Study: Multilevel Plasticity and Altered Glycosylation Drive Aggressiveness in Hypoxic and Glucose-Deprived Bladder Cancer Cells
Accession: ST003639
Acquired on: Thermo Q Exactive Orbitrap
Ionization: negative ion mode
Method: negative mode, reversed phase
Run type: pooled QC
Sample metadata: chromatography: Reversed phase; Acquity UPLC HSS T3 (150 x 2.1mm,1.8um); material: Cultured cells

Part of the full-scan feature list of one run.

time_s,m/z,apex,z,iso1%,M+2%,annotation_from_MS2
1,178.9631,4.3e5,-,-,-,
2,178.9897,4.1e5,-,-,-,
2,178.9658,3.8e5,-,-,-,
13,267.9113,6.1e5,-,-,-,
17,224.9091,4.0e6,-,-,-,
17,163.9409,4.6e5,-,-,-,
17,213.8878,4.3e5,-,-,-,
18,174.9558,9.6e6,-,-,-,
18,207.9312,8.4e6,-,-,-,
18,307.8570,2.3e6,-,-,-,
18,291.8846,1.1e6,-,-,-,
18,195.9679,1.0e6,-,-,-,
18,180.9186,7.0e5,-,-,-,
19,224.9214,9.8e5,-,-,-,
19,205.9360,5.6e5,-,-,-,
25,196.8849,1.1e6,-,-,-,
30,128.0346,2.2e6,-,-,-,
30,167.9727,4.4e5,-,-,-,
31,96.9591,3.5e6,-,-,-,
33,161.9253,4.4e5,-,-,-,
35,241.8995,3.4e6,-,-,-,
35,239.9036,2.3e6,-,-,-,
39,174.9558,1.1e7,-,-,-,
39,197.8522,7.0e5,-,-,-,
39,195.8552,6.1e5,-,-,-,
39,226.9183,5.3e5,-,-,-,
39,170.8329,5.2e5,-,-,-,
39,199.8496,3.4e5,-,-,-,
39,168.8359,3.4e5,-,-,-,
41,132.8671,2.5e6,-,-,-,
41,134.8645,2.3e6,-,-,-,
41,136.8624,7.6e5,-,-,-,
41,159.8864,4.6e5,-,-,-,
43,146.9653,1.6e6,-,-,-,
43,258.9167,6.4e5,-,-,-,
43,129.9751,4.9e5,-,-,-,
43,275.9069,4.6e5,-,-,-,
45,179.9360,1.6e6,-,-,-,
45,179.9809,9.8e5,-,-,-,
45,180.9732,8.8e5,-,-,-,
49,130.0502,7.7e5,-,-,-,
51,205.8399,1.1e7,-,-,-,
51,197.8080,1.1e7,-,-,-,
51,207.8369,1.0e7,-,-,-,
51,195.8110,8.9e6,-,-,-,
51,160.8416,6.1e6,1,3,91,
51,199.8050,5.2e6,-,-,-,
51,209.8339,3.2e6,-,-,-,
51,180.8994,1.8e6,-,-,-,
51,164.8357,1.8e6,-,-,-,
51,170.8705,1.5e6,-,-,-,
51,125.8724,1.2e6,-,-,-,
51,161.8494,1.2e6,-,-,-,
51,126.8802,1.1e6,-,-,-,
51,157.8625,1.1e6,-,-,-,
51,163.8465,1.1e6,-,-,-,
51,177.8445,1.1e6,-,-,-,
51,179.8415,9.6e5,-,-,-,
51,255.8229,9.1e5,-,-,-,
51,229.8746,8.9e5,-,-,-,
51,257.8199,8.7e5,-,-,-,
51,222.8301,8.6e5,-,-,-,
51,168.9486,8.5e5,-,-,-,
51,127.8695,8.5e5,-,-,-,
51,199.8994,8.2e5,-,-,-,
51,219.8457,7.9e5,-,-,-,
51,224.8272,7.9e5,-,-,-,
51,159.8596,7.5e5,-,-,-,
51,203.8444,6.5e5,-,-,-,
51,297.8281,6.3e5,-,-,-,
51,265.8518,6.3e5,-,-,-,
51,182.8965,6.2e5,-,-,-,
51,221.8427,5.3e5,-,-,-,
51,267.8490,4.2e5,-,-,-,
51,158.8463,3.8e5,-,-,-,
51,281.8557,3.7e5,-,-,-,
51,179.9025,3.6e5,-,-,-,
51,165.8435,3.6e5,-,-,-,
51,275.8806,3.5e5,-,-,-,
51,186.8560,3.4e5,-,-,-,
51,219.8628,3.4e5,-,-,-,
52,215.8687,2.9e6,-,-,-,
52,187.8733,2.8e6,-,-,-,
52,197.9023,2.7e6,-,-,-,
52,189.8703,1.9e6,-,-,-,
52,217.8658,1.8e6,-,-,-,
52,122.8933,1.4e6,-,-,-,
52,136.9091,1.2e6,-,-,-,
52,172.8676,1.0e6,-,-,-,
52,225.8976,6.1e5,-,-,-,
52,232.8591,5.2e5,-,-,-,
52,185.8655,5.0e5,-,-,-,
52,124.8904,4.1e5,-,-,-,
52,148.9492,3.6e5,-,-,-,
59,96.9686,4.5e5,-,-,-,
63,174.9558,9.5e6,-,-,-,
64,134.9872,5.5e5,-,-,-,
64,106.9921,4.5e5,-,-,-,
66,178.9775,2.6e7,-,-,-,
66,180.9816,4.0e5,-,-,-,
67,206.9728,2.3e6,-,-,-,
68,242.9439,8.7e5,-,-,-,
68,258.9167,7.1e5,-,-,-,
68,129.9750,5.4e5,-,-,-,
104,164.0713,1.2e6,-,-,-,
104,224.8665,5.3e5,-,-,-,
122,145.0500,4.1e5,-,-,-,
137,178.9645,3.4e5,-,-,-,
141,159.0658,7.4e5,-,-,-,
142,228.9605,6.0e6,-,-,-,
143,165.0189,2.4e6,1,8,-,
147,248.9739,1.7e6,-,-,-,
149,182.9545,6.5e5,-,-,-,
150,143.0707,4.3e5,-,-,-,
153,174.9558,1.4e7,-,-,-,
153,146.9380,7.0e6,-,-,-,
157,209.0456,9.6e6,1,11,-,
157,354.9769,4.9e5,-,-,-,
162,131.0706,8.2e5,-,-,-,
163,173.0816,3.1e6,1,10,-,
163,278.9031,4.0e5,-,-,-,
165,441.1892,3.5e5,-,-,-,
166,159.1022,1.4e6,1,11,-,
172,250.9083,1.3e6,-,-,-,
172,380.8669,3.4e5,-,-,-,
174,256.9558,1.7e6,-,-,-,
174,171.0660,1.1e6,1,9,-,
174,252.9465,6.9e5,-,-,-,
180,178.9633,3.5e5,-,-,-,
182,423.1789,6.0e5,-,-,-,
183,157.0865,8.3e5,1,9,-,
188,154.0868,4.3e5,-,-,-,
189,187.0975,5.2e6,1,10,-,
192,210.9498,6.2e5,-,-,-,
196,173.1180,5.3e5,-,-,-,
205,145.0864,3.7e6,1,7,-,
210,280.9416,4.3e5,-,-,-,
217,182.9884,3.9e7,1,3,-,
217,112.9847,1.6e7,1,2,-,
217,228.9944,7.6e6,1,4,-,
217,245.9848,3.8e6,1,4,-,
217,132.9911,1.6e6,-,-,-,
217,366.9857,1.3e6,-,-,-,
217,296.9824,1.0e6,-,-,-,
217,348.9751,4.5e5,-,-,-,
217,270.9636,4.2e5,-,-,-,
218,166.9933,5.6e5,-,-,-,
222,201.1132,5.9e5,-,-,-,
223,159.1022,1.8e6,1,8,-,
223,230.1401,1.5e6,1,13,-,
223,171.1023,9.8e5,1,10,-,
226,138.0190,1.4e6,1,8,-,
226,168.1026,1.1e6,1,10,-,
230,298.8360,5.4e5,-,-,-,
230,466.8180,5.1e5,-,-,-,
231,190.9283,8.9e6,-,-,-,
231,146.9380,7.6e6,-,-,-,
231,320.8873,3.3e6,-,-,-,
232,222.9135,6.5e5,-,-,-,
232,300.8910,4.5e5,-,-,-,
235,239.0930,6.4e5,-,-,-,
238,185.1181,4.2e5,-,-,-,
238,159.9788,3.5e5,-,-,-,
241,325.8550,8.5e5,-,-,-,
241,450.8459,3.8e5,-,-,-,
245,315.8262,4.5e5,-,-,-,
248,144.9427,5.2e5,-,-,-,
251,104.9271,8.1e5,-,-,-,
251,307.8678,6.3e5,-,-,-,
252,159.1022,7.8e5,-,-,-,
252,178.9157,4.9e5,-,-,-,
253,306.9385,7.0e5,-,-,-,
253,276.9147,5.5e5,-,-,-,
255,386.8425,5.6e5,-,-,-,
256,211.0977,1.2e6,-,-,-,
256,215.1290,4.6e5,-,-,-,
260,308.8649,2.1e6,-,-,-,
261,102.9478,1.5e6,-,-,-,
261,183.0045,7.1e5,-,-,-,
261,340.8368,5.2e5,-,-,-,
262,242.1766,1.8e6,1,14,-,
262,138.9062,4.1e5,-,-,-,
266,171.1023,2.4e6,1,8,-,
266,317.0338,3.4e5,-,-,-,
269,173.1180,5.9e5,-,-,-,
270,199.8868,1.7e6,-,-,-,
273,401.0891,1.1e6,1,22,-,
275,152.0348,7.0e5,-,-,-,
275,172.9576,5.4e5,-,-,-,
277,491.1212,5.0e5,1,28,-,
278,224.9091,6.6e6,-,-,-,
278,163.9284,1.2e6,-,-,-,
278,337.8777,8.5e5,-,-,-,
282,370.8700,6.1e5,-,-,-,
283,214.8802,1.4e7,-,-,-,
283,241.8995,6.8e6,-,-,-,
283,240.9113,3.7e6,-,-,-,
283,207.9188,2.8e6,-,-,-,
283,310.8585,7.2e5,-,-,-,
283,342.8451,4.1e5,-,-,-,
285,335.8630,3.6e5,-,-,-,
286,194.9053,8.3e5,-,-,-,
290,230.9565,5.8e5,-,-,-,
290,141.9119,4.4e5,-,-,-,
294,251.0965,3.3e6,1,10,5,
295,188.9330,5.8e5,-,-,-,
298,195.9059,1.3e6,-,-,-,
298,173.1180,1.0e6,1,9,-,
302,168.8867,2.8e6,-,-,-,
302,123.9012,1.1e6,-,-,-,
304,236.9797,1.1e6,-,-,-,
304,183.1025,8.8e5,-,-,-,
306,221.0822,1.7e6,1,13,-,
306,209.0854,1.6e6,1,10,-,
312,212.8848,8.9e5,-,-,-,
312,186.8975,6.3e5,-,-,-,
320,174.9558,1.6e7,-,-,-,
321,197.8898,5.1e6,-,-,-,
321,153.8994,2.0e6,-,-,-,
321,299.1985,1.6e6,1,17,-,
325,178.9488,3.9e5,-,-,-,
325,195.8944,3.4e5,-,-,-,
327,155.8965,6.8e5,-,-,-,
328,189.9314,1.9e6,-,-,-,
330,294.9831,8.6e5,-,-,-,
330,239.0602,5.6e5,-,-,-,
330,355.0299,4.5e5,-,-,-,
332,180.9187,1.3e6,-,-,-,
332,125.8982,3.5e5,-,-,-,
333,216.8772,4.4e6,-,-,-,
341,170.8838,8.3e5,-,-,-,
341,175.9592,5.9e5,-,-,-,
344,187.1338,6.5e5,-,-,-,
344,140.9854,4.2e5,-,-,-,
347,257.9018,6.3e5,-,-,-,
350,289.0390,3.7e5,-,-,-,
350,273.0666,3.4e5,-,-,-,
351,143.1071,6.9e5,1,10,-,
353,230.8824,5.9e5,-,-,-,
354,145.9411,1.5e6,-,-,-,
358,241.1451,3.8e5,-,-,-,
359,293.1769,1.2e6,1,17,-,
367,206.9219,5.8e5,-,-,-,
367,160.9756,4.3e5,-,-,-,
368,223.1012,5.0e5,-,-,-,
370,220.8964,3.5e5,-,-,-,
371,240.9027,1.0e6,-,-,-,
371,319.8904,6.8e5,-,-,-,
371,237.8868,5.1e5,-,-,-,
375,146.9607,1.1e6,-,-,-,
376,288.9374,6.8e5,-,-,-,
378,200.0120,7.2e5,-,-,-,
379,158.9781,2.9e6,-,-,-,
386,223.9122,8.0e5,-,-,-,
387,279.1611,6.4e5,-,-,-,
388,211.1341,4.3e5,-,-,-,
391,239.1294,2.4e6,1,13,-,
391,304.9155,1.6e6,-,-,-,
391,195.1390,5.2e5,-,-,-,
392,321.9058,5.2e5,-,-,-,
395,327.2300,7.2e5,-,-,-,
397,287.0823,2.1e6,1,13,-,
397,303.0546,1.9e6,1,10,-,
397,157.1229,1.4e6,1,11,-,
397,128.8773,6.4e5,-,-,-,
397,433.0130,6.3e5,-,-,-,
397,310.0161,6.0e5,-,-,-,
397,302.0577,5.3e5,-,-,-,
397,320.0448,4.6e5,-,-,-,
397,271.1047,4.5e5,-,-,-,
397,337.0352,4.5e5,-,-,-,
397,304.0724,4.2e5,-,-,-,
397,417.0410,3.9e5,-,-,-,
397,293.0259,3.6e5,-,-,-,
403,194.0822,3.2e6,1,10,-,
407,242.0828,4.4e6,1,14,-,
411,192.9587,4.3e5,-,-,-,
412,175.9684,6.2e5,-,-,-,
417,174.9558,1.5e7,-,-,-,
417,191.9461,3.3e6,-,-,-,
417,181.9172,5.1e5,-,-,-,
419,185.8655,8.6e5,-,-,-,
420,166.9240,6.0e5,-,-,-,
421,143.8645,1.5e6,-,-,-,
424,164.9269,1.8e6,-,-,-,
424,208.0980,6.7e5,-,-,-,
424,159.8782,4.7e5,-,-,-,
430,208.9366,7.9e5,-,-,-,
432,225.9269,8.8e5,-,-,-,
432,212.8645,4.0e5,-,-,-,
434,191.8550,1.4e6,-,-,-,
438,187.8609,1.4e7,-,-,-,
438,189.8580,8.9e6,-,-,-,
438,141.8674,2.6e6,-,-,-,
438,213.8833,1.4e6,-,-,-,
438,210.8674,1.2e6,-,-,-,
438,215.8806,7.0e5,-,-,-,
438,293.1405,3.4e5,-,-,-,
442,171.1387,8.5e5,1,13,-,
442,301.0979,8.1e5,-,-,-,
442,317.0702,4.3e5,-,-,-,
444,313.0796,5.6e5,-,-,-,
444,229.1449,4.8e5,-,-,-,
445,176.8430,6.4e5,-,-,-,
448,199.8496,5.6e5,-,-,-,
448,196.8928,4.8e5,-,-,-,
450,162.8387,5.2e6,-,-,-,
454,245.9848,5.4e5,-,-,-,
458,174.9558,1.3e7,-,-,-,
458,277.1453,9.8e5,1,15,-,
462,172.8297,4.3e5,1,13,39,
462,180.8400,3.5e5,-,-,-,
463,132.8671,2.5e6,-,-,-,
463,170.8329,8.7e5,-,-,-,
463,271.2288,3.9e5,1,19,-,
465,185.8452,5.8e5,-,-,-,
471,183.8481,8.8e5,-,-,-,
474,136.8624,7.2e5,-,-,-,
474,158.8462,3.9e5,-,-,-,
475,239.0678,2.7e6,1,11,-,
475,168.8359,5.8e5,-,-,-,
477,178.8429,4.4e5,-,-,-,
478,162.8387,5.9e6,1,3,31,
482,162.8387,5.6e6,-,-,-,
485,160.8417,6.1e6,-,-,-,
485,269.2131,4.4e5,1,17,-,
486,134.8646,2.4e6,-,-,-,
487,155.8736,1.6e6,-,-,-,
487,233.1551,1.0e6,1,15,-,
494,158.9781,2.0e6,-,-,-,
494,155.8736,1.6e6,-,-,-,
495,250.1455,2.4e6,1,15,-,
498,295.1308,3.4e5,-,-,-,
503,188.8611,8.7e5,-,-,-,
505,186.8639,1.2e6,-,-,-,
509,277.1453,5.1e5,1,16,-,
510,146.9612,4.8e5,-,-,-,
515,130.9914,5.7e6,-,-,-,
517,146.9653,8.9e6,-,-,-,
517,209.9492,5.7e5,-,-,-,
519,129.9906,4.4e5,-,-,-,
519,197.9631,3.8e5,-,-,-,
522,182.9884,1.3e7,-,-,-,
525,804.5794,1.5e6,1,48,14,PC 34:1; C42H82NO8P [M+HCOO]-
525,830.5954,4.4e5,1,49,-,PC 36:2; C44H84NO8P [M+HCOO]-
526,199.1703,1.4e6,1,12,-,
526,776.5480,6.4e5,1,51,-,
526,329.1294,5.8e5,1,16,-,
526,144.9228,5.1e5,-,-,-,
526,165.0405,3.5e5,-,-,-,
527,132.9911,5.2e5,-,-,-,
527,172.0392,3.7e5,-,-,-,
529,174.9558,5.1e6,-,-,-,
537,250.1455,5.7e6,1,15,-,
537,183.9917,4.5e5,-,-,-,
538,228.9944,2.7e6,1,4,-,
545,263.1661,8.0e5,1,18,-,
548,119.9461,3.9e5,-,-,-,
557,118.9174,5.6e5,-,-,-,
563,169.8337,1.1e6,-,-,-,
563,167.8363,8.4e5,-,-,-,
563,257.8199,4.8e5,-,-,-,
564,255.8228,5.2e5,-,-,-,
564,171.8312,5.1e5,-,-,-,
565,109.0511,4.8e5,-,-,-,
567,197.8079,2.1e6,-,-,-,
567,195.8109,1.7e6,-,-,-,
567,199.8050,1.0e6,-,-,-,
567,747.5691,5.8e5,-,-,-,
567,153.8680,5.6e5,-,-,-,
567,155.8651,3.8e5,-,-,-,
576,187.0134,6.7e5,1,5,-,
587,146.9653,4.3e6,-,-,-,
593,277.1817,3.4e5,1,21,-,
599,227.2019,6.3e5,1,15,-,
605,141.9231,1.0e6,-,-,-,
606,134.8939,9.3e6,-,-,-,
606,144.9912,1.2e6,-,-,-,
606,161.9131,8.8e5,-,-,-,
616,161.9131,1.1e6,-,-,-,
617,144.9912,1.8e6,-,-,-,
618,253.2179,1.2e6,1,17,-,
626,141.9231,2.1e6,-,-,-,
626,279.2337,1.0e6,1,21,-,
629,257.9977,3.8e5,-,-,-,
637,141.9231,3.1e6,-,-,-,
637,144.9911,2.6e6,-,-,-,
637,155.8736,1.3e6,-,-,-,
640,161.9131,1.4e6,-,-,-,
641,761.5563,4.4e5,1,38,12,
644,141.9231,3.8e6,-,-,-,
644,155.8735,1.6e6,-,-,-,
649,245.9848,3.6e6,1,4,1,
654,265.1487,5.4e6,1,13,5,
654,144.9911,3.8e6,-,-,-,
654,161.9131,2.2e6,-,-,-,
656,134.8939,1.6e7,-,-,-,
656,146.0101,1.4e7,-,-,-,
656,146.9652,5.7e6,-,-,-,
656,141.9231,5.1e6,-,-,-,
